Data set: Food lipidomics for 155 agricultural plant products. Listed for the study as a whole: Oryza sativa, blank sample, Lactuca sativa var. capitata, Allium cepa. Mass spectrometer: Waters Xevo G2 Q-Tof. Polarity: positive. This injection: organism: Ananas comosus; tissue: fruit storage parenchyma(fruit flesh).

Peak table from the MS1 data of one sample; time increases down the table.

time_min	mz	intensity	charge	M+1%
0.56	268.192	4.3e2	-	-
0.56	118.088	2.9e2	-	-
0.56	215.024	2.8e2	-	-
0.57	223.064	6.4e2	-	-
0.57	250.208	3.8e2	-	-
0.58	155.970	4.5e2	-	-
0.58	283.182	2.9e2	-	-
0.58	211.166	2.8e2	-	-
0.58	295.191	3.6e2	-	-
0.58	270.200	3.0e2	-	-
0.59	267.174	5.6e2	-	-
0.59	149.935	1.0e3	-	-
0.59	170.133	5.4e2	-	-
0.59	171.145	3.7e2	-	-
0.59	167.104	3.1e2	-	-
0.61	190.957	1.0e3	-	-
0.61	197.002	7.8e2	-	-
0.61	144.983	4.9e2	-	-
0.61	173.154	3.6e2	-	-
0.62	170.128	5.3e2	-	-
0.62	318.307	3.9e2	-	-
0.62	125.071	5.5e2	-	-
0.62	157.009	2.9e2	-	-
0.62	111.091	2.7e2	-	-
0.62	270.203	6.9e2	-	-
0.62	144.981	4.8e2	-	-
0.62	147.041	4.0e2	-	-
0.62	225.196	3.3e2	-	-
0.62	149.023	2.7e2	-	-
0.63	188.955	6.6e2	-	-
0.64	146.978	4.7e2	-	-
0.64	318.299	4.1e2	-	-
0.65	171.151	8.5e2	-	-
0.65	155.975	3.4e2	-	-
0.66	270.207	5.2e2	-	-
0.66	170.131	4.5e2	-	-
0.67	149.929	7.1e2	-	-
0.67	197.006	4.8e2	-	-
0.67	129.103	2.9e2	-	-
0.69	358.079	2.8e2	-	-
